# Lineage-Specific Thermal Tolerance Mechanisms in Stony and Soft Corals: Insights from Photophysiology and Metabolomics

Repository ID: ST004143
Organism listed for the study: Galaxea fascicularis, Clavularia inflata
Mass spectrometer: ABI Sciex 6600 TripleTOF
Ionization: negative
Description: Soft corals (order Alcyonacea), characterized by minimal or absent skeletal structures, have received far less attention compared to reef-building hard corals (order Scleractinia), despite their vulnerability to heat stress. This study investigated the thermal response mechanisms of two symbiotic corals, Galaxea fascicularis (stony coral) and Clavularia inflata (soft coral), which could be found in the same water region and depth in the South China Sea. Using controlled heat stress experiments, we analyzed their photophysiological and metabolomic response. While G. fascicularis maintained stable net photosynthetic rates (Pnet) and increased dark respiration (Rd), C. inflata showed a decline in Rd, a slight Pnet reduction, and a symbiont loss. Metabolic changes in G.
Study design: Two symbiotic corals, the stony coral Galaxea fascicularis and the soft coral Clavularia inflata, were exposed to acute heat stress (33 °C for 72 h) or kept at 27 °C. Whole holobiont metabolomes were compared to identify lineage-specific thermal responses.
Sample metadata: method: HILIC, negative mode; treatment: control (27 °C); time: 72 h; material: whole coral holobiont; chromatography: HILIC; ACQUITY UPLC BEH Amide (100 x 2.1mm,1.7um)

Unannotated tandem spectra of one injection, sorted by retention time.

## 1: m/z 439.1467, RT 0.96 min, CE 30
80.917 (4%) 78.919 (100%)

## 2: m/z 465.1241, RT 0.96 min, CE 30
319.226 (2%) 258.071 (7%) 80.917 (100%) 78.919 (81%)

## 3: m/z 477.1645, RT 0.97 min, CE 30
284.266 (13%) 283.260 (10%) 80.917 (100%) 78.919 (21%)

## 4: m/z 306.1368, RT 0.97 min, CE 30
306.136 (100%) 292.111 (15%) 154.015 (4%) 136.993 (25%) 80.966 (8%) 80.918 (10%) 79.958 (3%)

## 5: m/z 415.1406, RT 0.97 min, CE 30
80.916 (43%) 78.919 (100%)

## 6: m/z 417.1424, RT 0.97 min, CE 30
281.246 (4%) 167.044 (4%) 80.917 (100%) 78.919 (5%)

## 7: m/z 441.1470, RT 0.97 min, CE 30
80.917 (100%) 78.919 (49%) 59.015 (3%)

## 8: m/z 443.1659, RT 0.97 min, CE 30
205.122 (3%) 183.110 (3%) 80.918 (59%) 78.919 (100%)

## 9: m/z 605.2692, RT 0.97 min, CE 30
561.249 (100%)

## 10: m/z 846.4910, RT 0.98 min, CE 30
846.497 (20%) 752.558 (100%) 750.544 (59%) 303.232 (3%) 78.919 (2%)

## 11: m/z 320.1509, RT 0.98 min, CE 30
320.150 (100%) 204.185 (3%) 164.155 (6%) 163.152 (5%) 156.071 (7%) 155.071 (6%) 138.021 (2%) 127.075 (8%) 124.008 (11%) 112.083 (3%) 111.083 (2%) 106.983 (4%) 80.920 (5%) 79.955 (3%)

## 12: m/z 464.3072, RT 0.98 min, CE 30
403.269 (50%) 267.273 (41%) 196.037 (53%) 162.839 (51%) 152.995 (6%) 140.012 (41%) 80.918 (49%) 78.919 (100%)

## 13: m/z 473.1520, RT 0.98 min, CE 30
255.222 (4%) 80.918 (10%) 78.919 (100%)

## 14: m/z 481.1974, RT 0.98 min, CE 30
257.233 (2%) 253.222 (4%) 245.048 (3%) 80.917 (100%) 78.919 (4%)

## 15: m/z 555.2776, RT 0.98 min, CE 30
555.282 (100%)

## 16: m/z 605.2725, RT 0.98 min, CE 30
561.249 (100%) 555.270 (2%)

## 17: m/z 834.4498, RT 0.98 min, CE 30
834.460 (19%) 802.552 (7%) 784.575 (3%) 752.551 (13%) 746.500 (2%) 740.520 (50%) 738.509 (100%) 277.212 (4%) 275.202 (5%) 255.234 (2%) 80.919 (3%)

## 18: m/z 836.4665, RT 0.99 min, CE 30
836.457 (20%) 834.596 (2%) 742.612 (2%) 742.533 (69%) 740.571 (4%) 740.520 (100%) 738.514 (8%) 738.465 (2%) 277.218 (3%)

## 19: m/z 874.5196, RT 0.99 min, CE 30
874.511 (8%) 780.590 (100%) 778.575 (38%) 78.918 (2%)

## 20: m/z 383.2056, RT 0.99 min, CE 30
365.275 (6%) 365.261 (5%) 347.257 (100%) 329.239 (2%) 291.193 (3%) 137.059 (5%) 121.067 (3%) 97.029 (7%) 83.053 (2%) 78.917 (2%)

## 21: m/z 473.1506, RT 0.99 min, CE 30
347.254 (4%) 80.920 (10%) 78.919 (100%)

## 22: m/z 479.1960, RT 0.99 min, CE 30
347.254 (3%) 80.917 (8%) 78.919 (100%)

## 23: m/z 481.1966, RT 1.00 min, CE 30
80.917 (100%) 78.918 (5%)

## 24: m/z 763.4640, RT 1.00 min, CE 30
763.470 (100%)

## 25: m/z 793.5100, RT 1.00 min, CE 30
793.518 (100%) 763.470 (8%) 743.524 (1%)

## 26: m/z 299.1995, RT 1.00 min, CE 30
223.028 (47%) 167.138 (10%) 80.920 (100%) 78.918 (85%) 59.016 (12%)

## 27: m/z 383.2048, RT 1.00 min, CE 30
365.274 (7%) 365.262 (3%) 347.256 (100%) 137.060 (3%) 99.083 (2%) 98.033 (2%) 97.027 (3%) 95.051 (2%) 78.919 (2%)

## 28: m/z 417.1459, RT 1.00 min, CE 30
80.917 (100%) 78.920 (3%)

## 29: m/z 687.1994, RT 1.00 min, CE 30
687.208 (32%) 605.282 (2%) 563.255 (5%) 561.250 (100%) 80.917 (11%) 78.919 (2%)

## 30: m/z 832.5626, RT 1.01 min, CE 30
832.571 (100%) 800.548 (20%) 782.609 (5%) 780.597 (9%) 758.631 (5%) 758.599 (6%) 758.571 (17%) 752.553 (22%) 750.548 (34%) 750.526 (14%) 744.476 (5%) 738.510 (94%) 275.201 (6%) 80.918 (5%)

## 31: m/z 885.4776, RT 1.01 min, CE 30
885.484 (100%) 854.607 (3%) 791.584 (1%) 791.547 (4%) 791.527 (2%) 780.622 (1%) 780.606 (2%) 780.580 (3%) 255.242 (1%)

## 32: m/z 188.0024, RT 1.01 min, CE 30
188.000 (78%) 172.981 (100%) 144.990 (34%) 109.019 (99%) 79.958 (59%) 66.000 (15%)

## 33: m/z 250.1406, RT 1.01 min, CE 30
250.144 (100%) 80.916 (14%) 78.919 (36%) 64.017 (7%) 61.988 (7%) 55.021 (5%)

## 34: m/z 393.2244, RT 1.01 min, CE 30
375.251 (9%) 365.262 (14%) 347.256 (100%) 262.115 (12%) 248.979 (32%) 223.129 (18%) 220.112 (39%) 205.124 (11%) 203.141 (15%) 183.105 (43%) 183.099 (13%) 141.089 (16%) 99.045 (10%) 80.919 (30%)

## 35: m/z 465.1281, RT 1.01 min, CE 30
197.038 (2%) 80.917 (100%) 78.920 (8%)

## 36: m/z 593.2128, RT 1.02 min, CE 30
80.916 (100%) 78.920 (6%)

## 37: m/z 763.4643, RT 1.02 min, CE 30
763.468 (100%) 761.036 (1%)

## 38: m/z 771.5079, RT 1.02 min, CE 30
771.518 (100%) 763.468 (33%) 677.533 (2%) 535.298 (16%) 307.271 (1%) 253.218 (2%)

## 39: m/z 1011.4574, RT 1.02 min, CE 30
1011.468 (100%) 771.528 (4%) 80.919 (1%) 78.919 (10%)

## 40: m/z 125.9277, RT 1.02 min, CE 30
125.929 (31%) 42.000 (100%)

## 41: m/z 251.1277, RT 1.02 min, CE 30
169.846 (7%) 125.023 (7%) 85.027 (8%) 80.918 (100%) 78.920 (16%) 61.989 (96%) 59.014 (18%) 45.000 (9%) 43.020 (3%)

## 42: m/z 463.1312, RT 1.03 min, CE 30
227.198 (5%) 80.915 (4%) 78.919 (100%) 61.988 (3%)

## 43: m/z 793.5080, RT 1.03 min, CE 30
793.518 (100%) 790.967 (1%)

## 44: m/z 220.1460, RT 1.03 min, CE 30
205.127 (100%) 149.059 (96%) 106.982 (27%) 87.009 (8%) 80.915 (24%) 59.015 (27%)

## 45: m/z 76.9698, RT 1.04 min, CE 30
76.972 (49%) 59.968 (100%)

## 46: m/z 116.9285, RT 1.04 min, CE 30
116.929 (4%) 99.926 (100%)

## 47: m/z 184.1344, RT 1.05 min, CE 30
79.956 (100%)

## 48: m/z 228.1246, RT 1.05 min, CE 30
156.141 (84%) 140.011 (100%) 106.982 (35%) 96.962 (67%) 80.961 (91%) 79.959 (23%) 65.997 (69%) 61.990 (13%) 54.037 (12%)

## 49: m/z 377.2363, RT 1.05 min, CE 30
377.242 (100%) 285.142 (7%) 193.120 (13%) 183.100 (10%) 155.115 (1%) 153.092 (6%) 139.114 (6%) 133.108 (4%) 127.059 (9%) 126.056 (6%) 113.095 (4%) 95.053 (3%) 78.959 (7%) 59.015 (2%)

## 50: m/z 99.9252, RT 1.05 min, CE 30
99.925 (100%) 41.999 (65%)

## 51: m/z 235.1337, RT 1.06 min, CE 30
235.130 (71%) 207.143 (100%) 61.988 (18%) 43.022 (30%)

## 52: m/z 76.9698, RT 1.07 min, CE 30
76.972 (55%) 59.970 (100%)

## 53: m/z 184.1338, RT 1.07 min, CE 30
80.964 (100%)

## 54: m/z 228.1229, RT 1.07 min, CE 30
184.127 (72%) 156.142 (100%) 80.920 (12%) 79.957 (72%) 65.999 (22%) 61.988 (31%)

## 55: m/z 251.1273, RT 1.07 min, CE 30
147.094 (2%) 126.056 (3%) 97.031 (7%) 93.038 (3%) 85.030 (9%) 80.917 (8%) 78.920 (5%) 61.988 (100%) 57.033 (3%) 43.019 (3%)

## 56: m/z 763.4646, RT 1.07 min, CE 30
763.468 (100%)

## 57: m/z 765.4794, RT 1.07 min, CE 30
765.482 (100%) 763.462 (1%)

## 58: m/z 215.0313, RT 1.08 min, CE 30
135.046 (100%) 107.052 (27%) 97.026 (11%) 80.915 (26%) 79.957 (15%) 78.916 (5%) 59.014 (22%)

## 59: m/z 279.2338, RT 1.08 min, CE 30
96.961 (100%) 61.989 (90%)

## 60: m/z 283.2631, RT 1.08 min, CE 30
239.168 (100%) 171.100 (17%) 121.032 (28%) 71.012 (33%) 61.993 (61%) 59.017 (74%) 43.019 (34%)

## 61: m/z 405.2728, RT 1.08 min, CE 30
405.270 (100%) 255.231 (3%) 97.030 (2%) 78.959 (5%) 78.919 (1%) 59.014 (4%)

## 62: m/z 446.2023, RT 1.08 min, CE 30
283.261 (11%) 61.989 (100%)

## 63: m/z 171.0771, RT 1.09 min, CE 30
84.037 (100%)

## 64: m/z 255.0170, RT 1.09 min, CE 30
255.016 (99%) 80.963 (89%) 79.958 (100%) 75.009 (32%) 61.990 (49%)

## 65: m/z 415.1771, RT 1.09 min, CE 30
221.123 (6%) 188.116 (11%) 177.130 (11%) 149.096 (25%) 139.077 (5%) 127.073 (5%) 95.049 (12%) 80.917 (89%) 78.919 (100%) 61.988 (23%)

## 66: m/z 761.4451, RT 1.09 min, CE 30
761.455 (100%) 679.462 (3%) 377.236 (1%)

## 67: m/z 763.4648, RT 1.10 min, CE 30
763.468 (100%)

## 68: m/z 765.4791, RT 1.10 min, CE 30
765.481 (100%) 763.472 (2%)

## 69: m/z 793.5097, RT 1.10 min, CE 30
793.513 (100%) 790.970 (1%) 771.525 (1%)

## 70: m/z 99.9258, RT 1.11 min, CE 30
83.937 (71%) 42.000 (100%)

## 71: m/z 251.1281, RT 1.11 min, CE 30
161.100 (4%) 85.028 (3%) 80.922 (3%) 61.989 (100%) 59.016 (4%) 45.995 (2%)

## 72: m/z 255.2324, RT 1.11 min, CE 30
255.229 (100%) 79.958 (15%) 75.012 (8%)

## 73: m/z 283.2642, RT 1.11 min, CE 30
283.261 (100%) 239.166 (1%) 101.029 (1%) 96.960 (1%) 80.027 (2%) 73.030 (1%) 61.987 (3%) 59.014 (1%)

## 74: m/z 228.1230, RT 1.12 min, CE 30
184.131 (100%) 156.142 (77%) 126.001 (14%) 80.964 (77%) 79.958 (33%) 72.976 (94%) 65.999 (10%) 61.989 (87%) 60.974 (19%)

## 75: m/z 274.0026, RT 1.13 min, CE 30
150.057 (100%) 132.049 (3%) 123.045 (22%) 122.066 (6%) 121.031 (5%) 120.050 (3%) 103.045 (2%) 80.916 (2%) 79.957 (4%)

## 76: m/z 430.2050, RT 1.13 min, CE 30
347.262 (3%) 347.245 (4%) 61.989 (100%)

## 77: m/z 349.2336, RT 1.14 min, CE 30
349.238 (40%) 317.218 (43%) 265.142 (25%) 255.204 (29%) 248.972 (14%) 191.140 (25%) 175.117 (20%) 155.069 (34%) 151.111 (19%) 137.058 (14%) 127.078 (17%) 125.024 (27%) 111.078 (16%) 61.988 (100%)

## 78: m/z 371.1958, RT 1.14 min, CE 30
337.245 (17%) 319.226 (100%) 255.219 (9%) 253.223 (6%) 199.127 (3%) 169.082 (28%) 61.990 (7%) 59.014 (17%)

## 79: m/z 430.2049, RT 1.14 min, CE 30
61.989 (100%)

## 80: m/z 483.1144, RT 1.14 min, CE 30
451.083 (37%) 419.070 (46%) 419.050 (7%) 359.042 (20%) 305.069 (18%) 303.230 (79%) 273.047 (52%) 255.228 (100%) 245.052 (22%) 231.035 (16%) 213.023 (15%) 152.996 (9%) 145.012 (86%) 96.961 (14%)

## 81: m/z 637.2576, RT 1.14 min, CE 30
593.240 (100%) 555.281 (3%)

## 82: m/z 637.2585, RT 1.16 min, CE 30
593.238 (100%) 555.277 (4%)

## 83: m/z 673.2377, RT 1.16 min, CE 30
593.286 (3%) 593.242 (100%) 397.136 (6%) 275.195 (3%)

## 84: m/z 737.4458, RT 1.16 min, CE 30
737.450 (100%) 735.114 (1%) 225.002 (1%)

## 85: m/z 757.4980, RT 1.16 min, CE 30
757.500 (100%) 755.082 (2%) 737.450 (3%) 683.521 (1%) 521.407 (1%) 521.287 (22%) 429.236 (2%) 395.875 (1%) 293.240 (2%) 253.236 (1%) 253.218 (2%) 227.031 (1%) 152.997 (1%)

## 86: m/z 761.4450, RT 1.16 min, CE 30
761.450 (100%) 757.492 (1%)

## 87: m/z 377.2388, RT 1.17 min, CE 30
377.243 (100%) 261.161 (2%) 248.985 (3%) 188.001 (4%) 183.106 (5%) 151.109 (2%) 127.060 (4%) 126.063 (1%) 126.053 (2%) 113.097 (1%) 97.029 (2%) 84.025 (2%) 78.960 (14%) 59.014 (2%)

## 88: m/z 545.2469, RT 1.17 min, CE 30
365.256 (100%) 253.091 (67%) 249.193 (33%) 249.184 (74%) 249.176 (83%) 177.093 (28%)

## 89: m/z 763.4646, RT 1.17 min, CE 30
763.467 (100%)

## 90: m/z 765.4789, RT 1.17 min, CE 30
765.481 (100%) 763.466 (2%)

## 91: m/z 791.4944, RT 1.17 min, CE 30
791.499 (100%) 765.485 (20%) 741.514 (1%) 717.525 (2%)
